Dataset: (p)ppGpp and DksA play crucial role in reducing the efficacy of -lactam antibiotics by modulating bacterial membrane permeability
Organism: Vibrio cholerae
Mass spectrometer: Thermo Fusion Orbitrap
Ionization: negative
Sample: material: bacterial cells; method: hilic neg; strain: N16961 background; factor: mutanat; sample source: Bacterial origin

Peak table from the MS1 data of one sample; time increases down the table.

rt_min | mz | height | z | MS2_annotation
5.99 | 134.894 | 1.2e5 | - |
6.02 | 133.014 | 5.6e6 | 1 | C4H5O5-
6.02 | 558.065 | 1.8e6 | 1 | C15H22N5O14P2-
6.02 | 338.544 | 3.1e5 | 2 |
6.02 | 264.073 | 2.5e5 | 1 | C9H14NO8-
6.02 | 369.011 | 2.2e5 | 1 |
6.02 | 678.096 | 1.5e5 | 1 |
6.02 | 596.021 | 1.1e5 | 1 |
6.02 | 243.062 | 8.7e4 | 1 | C9H11N2O6-
6.02 | 743.074 | 8.7e4 | 1 |
6.02 | 234.062 | 6.9e4 | - |
6.02 | 717.295 | 6.7e4 | 1 |
6.02 | 191.067 | 6.7e4 | - |
6.05 | 606.075 | 1.1e6 | 1 |
6.05 | 331.055 | 8.9e5 | 1 |
6.05 | 246.062 | 8.4e5 | 1 |
6.05 | 306.077 | 5.1e5 | 1 |
6.05 | 245.114 | 4.9e5 | 1 | C10H17N2O5-
6.05 | 228.051 | 4.4e5 | 1 | C9H10NO6-
6.05 | 88.040 | 2.2e5 | 1 |
6.05 | 260.078 | 1.1e5 | - |
6.05 | 302.534 | 9.3e4 | 2 |
6.05 | 644.031 | 8.9e4 | - |
6.05 | 353.037 | 6.6e4 | - |
6.05 | 516.065 | 6.3e4 | - |
6.08 | 146.046 | 3.4e7 | 1 | C5H8NO4-
6.08 | 128.035 | 3.9e6 | 1 |
6.08 | 102.056 | 1.7e6 | 1 |
6.08 | 315.081 | 1.7e5 | 1 | C10H16N2NaO8-
6.08 | 184.002 | 1.2e5 | - |
6.08 | 147.043 | 1.1e5 | - |
6.08 | 244.023 | 8.8e4 | - |
6.08 | 293.099 | 6.3e4 | - |
6.08 | 134.865 | 6.2e4 | - |
6.11 | 488.162 | 1.7e6 | 1 |
6.11 | 565.048 | 5.6e5 | 1 | Uridine diphosphate glucose, C15H24N2O17P2 [M-H]-
6.11 | 247.094 | 4.7e5 | 1 | C9H15N2O6-
6.11 | 96.960 | 4.1e5 | - |
6.11 | 132.030 | 2.1e5 | 1 | C4H7NO4 [M-H]-
6.11 | 118.051 | 1.2e5 | - |
6.11 | 318.060 | 1.2e5 | - |
6.11 | 281.969 | 1.1e5 | - |
6.11 | 132.868 | 9.9e4 | - |
6.11 | 260.089 | 9.3e4 | - |
6.11 | 173.057 | 8.5e4 | - |
6.11 | 316.044 | 6.9e4 | - |
6.14 | 168.991 | 3.4e5 | 1 |
6.14 | 511.107 | 3.0e5 | 1 |
6.14 | 98.025 | 2.9e5 | 1 |
6.14 | 439.077 | 2.3e5 | 1 |
6.14 | 343.050 | 1.2e5 | - |
6.14 | 101.024 | 1.1e5 | - | C4H5O3-
6.14 | 475.131 | 7.3e4 | 1 |
6.14 | 362.603 | 6.6e4 | - |
6.14 | 688.172 | 6.4e4 | 1 |
6.17 | 341.109 | 1.4e6 | 1 |
6.17 | 595.664 | 1.1e6 | 2 |
6.17 | 346.056 | 1.1e6 | 1 |
6.17 | 401.130 | 1.0e6 | 1 |
6.17 | 171.006 | 8.8e5 | 1 |
6.17 | 233.078 | 7.4e5 | 1 |
6.17 | 377.086 | 4.8e5 | 1 |
6.17 | 323.029 | 4.5e5 | 1 |
6.17 | 160.061 | 2.6e5 | 1 | C6H10NO4-
6.17 | 513.123 | 2.2e5 | 1 |
6.17 | 387.115 | 1.7e5 | 1 |
6.17 | 575.194 | 8.9e4 | - |
6.17 | 618.086 | 7.6e4 | - |
6.17 | 614.642 | 7.3e4 | 2 |
6.17 | 166.975 | 7.2e4 | - |
6.17 | 431.104 | 7.1e4 | - |
6.17 | 289.104 | 6.1e4 | - |
6.20 | 313.044 | 7.6e5 | 1 |
6.20 | 275.089 | 2.8e5 | 1 | C10H15N2O7-
6.20 | 535.085 | 2.6e5 | 2 |
6.20 | 304.115 | 8.3e4 | - |
6.20 | 404.105 | 6.6e4 | - |
6.23 | 229.012 | 2.4e5 | 1 |
6.23 | 300.049 | 1.3e5 | 1 |
6.23 | 347.040 | 1.3e5 | 1 |
6.23 | 524.627 | 1.2e5 | 2 |
6.23 | 217.083 | 1.2e5 | - | C8H13N2O5-
6.23 | 243.099 | 1.1e5 | - |
6.23 | 318.512 | 7.9e4 | - |
6.26 | 290.100 | 2.4e5 | 1 |
6.26 | 245.114 | 2.3e5 | - |
6.26 | 426.022 | 1.8e5 | 1 |
6.26 | 138.980 | 1.2e5 | - | C2H4O5P-
6.26 | 227.104 | 8.5e4 | - |
6.29 | 259.023 | 1.8e6 | 1 |
6.29 | 191.020 | 1.1e6 | 1 | Citric acid, C6H8O7 [M-H]-
6.29 | 322.045 | 2.9e5 | 1 |
6.29 | 145.062 | 2.6e5 | 1 | C5H9N2O3-
6.29 | 402.995 | 7.7e4 | 1 | Uridine 5'-diphosphate, C9H14N2O12P2 [M-H]-
6.29 | 289.033 | 6.3e4 | - |
6.32 | 184.986 | 4.2e5 | 1 | C3H6O7P-
6.32 | 362.051 | 3.6e5 | 1 |
6.32 | 154.975 | 1.8e5 | 1 |
6.32 | 111.009 | 8.1e4 | - |
6.35 | 96.969 | 2.8e6 | - | H2O4P-
6.35 | 194.947 | 8.9e5 | - |
6.35 | 611.145 | 5.2e5 | 1 |
6.35 | 78.959 | 5.0e5 | - |
6.35 | 305.069 | 4.7e5 | 2 |
6.35 | 176.936 | 4.5e5 | - |
6.35 | 357.000 | 3.9e5 | 1 | C6H15O13P2-
6.35 | 292.924 | 2.3e5 | - |
6.35 | 131.046 | 7.0e4 | - |
6.35 | 282.963 | 6.5e4 | - |
6.38 | 214.049 | 6.8e5 | 1 | C5H13NO6P-
6.38 | 330.880 | 1.8e5 | - |
6.38 | 196.895 | 1.2e5 | - |
6.38 | 428.856 | 1.1e5 | - |
6.38 | 312.026 | 8.5e4 | - | C5H16NO10P2-
6.38 | 564.789 | 6.6e4 | - |
6.41 | 232.902 | 1.7e5 | - |
6.41 | 174.088 | 6.1e4 | - |
6.44 | 187.109 | 1.8e5 | 1 | C8H15N2O3-
6.44 | 460.205 | 1.8e5 | 1 | C18H30N5O9-
6.44 | 289.116 | 1.2e5 | 1 |
6.44 | 368.835 | 8.1e4 | - |
6.44 | 466.812 | 6.8e4 | - |
6.52 | 318.131 | 1.4e5 | 1 | C12H20N3O7-
6.52 | 170.902 | 9.6e4 | - |
6.55 | 250.133 | 1.6e5 | 1 |
6.55 | 154.062 | 9.1e4 | 1 | C6H8N3O2-
6.64 | 108.902 | 6.7e4 | - |
6.70 | 98.967 | 6.7e4 | - |
6.73 | 628.154 | 3.5e5 | 1 | C19H32N7O13P2-
6.79 | 111.020 | 9.7e4 | - |
6.82 | 235.076 | 8.7e4 | 1 |
6.82 | 116.972 | 6.5e4 | - |
6.85 | 155.002 | 7.4e4 | - |
6.91 | 189.088 | 1.5e5 | - | C7H13N2O4-
6.91 | 665.215 | 1.5e5 | 1 |
7.00 | 194.947 | 7.6e4 | - |
7.06 | 142.975 | 3.1e6 | 1 |
7.06 | 294.903 | 2.9e5 | 1 |
7.06 | 392.880 | 2.7e5 | 1 |
7.06 | 490.857 | 1.8e5 | 1 |
7.06 | 394.896 | 1.6e5 | - |
7.06 | 296.919 | 1.5e5 | - |
7.06 | 128.959 | 1.4e5 | - |
7.06 | 492.873 | 1.0e5 | - |
7.06 | 134.943 | 8.2e4 | - |
7.06 | 672.796 | 6.6e4 | - |
7.06 | 328.901 | 6.5e4 | - |
7.06 | 574.819 | 6.0e4 | - |
7.08 | 156.991 | 3.0e7 | 1 |
7.08 | 352.945 | 3.0e6 | 1 |
7.08 | 254.968 | 1.9e6 | 1 |
7.08 | 450.922 | 1.2e6 | 1 |
7.08 | 310.935 | 8.9e5 | 1 |
7.08 | 408.912 | 7.1e5 | 1 |
7.08 | 338.929 | 5.7e5 | 1 |
7.08 | 548.899 | 4.2e5 | - |
7.08 | 506.888 | 4.0e5 | 1 |
7.08 | 436.906 | 2.8e5 | - |
7.08 | 132.946 | 2.5e5 | - |
7.08 | 240.952 | 2.5e5 | - |
7.08 | 588.834 | 2.2e5 | 1 |
7.08 | 686.811 | 2.0e5 | 1 |
7.08 | 646.876 | 1.7e5 | - |
7.08 | 550.897 | 1.4e5 | - |
7.08 | 534.884 | 1.1e5 | - |
7.08 | 784.789 | 1.0e5 | - |
7.08 | 604.866 | 9.5e4 | - |
7.08 | 438.904 | 8.4e4 | - |
7.08 | 158.970 | 7.8e4 | - |
7.08 | 550.879 | 7.5e4 | - |
7.08 | 452.902 | 6.8e4 | - |
7.08 | 648.856 | 6.5e4 | - |
7.08 | 648.875 | 6.2e4 | - |
7.11 | 336.971 | 1.5e6 | - |
7.11 | 294.961 | 3.8e5 | - |
7.11 | 338.969 | 2.1e5 | - |
7.11 | 224.978 | 1.6e5 | - |
7.14 | 320.997 | 3.0e6 | 1 |
7.14 | 238.994 | 1.3e6 | 1 |
7.14 | 360.990 | 4.9e5 | - |
7.14 | 278.987 | 4.9e5 | - |
7.14 | 306.981 | 4.3e5 | - |
7.14 | 346.974 | 8.5e4 | - |
7.17 | 403.000 | 1.8e6 | 1 |
7.17 | 485.003 | 1.1e6 | 1 |
7.17 | 388.985 | 3.6e5 | - |
7.17 | 590.968 | 2.4e5 | - |
7.17 | 672.971 | 2.2e5 | - |
7.17 | 508.965 | 2.1e5 | - |
7.17 | 552.991 | 2.0e5 | - |
7.17 | 634.994 | 1.5e5 | - |
7.17 | 524.996 | 1.5e5 | - |
7.17 | 140.996 | 1.4e5 | - |
7.17 | 754.974 | 1.3e5 | - |
7.17 | 568.010 | 1.3e5 | - |
7.17 | 716.997 | 8.6e4 | - |
7.17 | 746.987 | 6.8e4 | - |
7.20 | 118.969 | 1.5e5 | - |
7.23 | 116.972 | 4.8e5 | - |
7.23 | 280.979 | 1.9e5 | - |
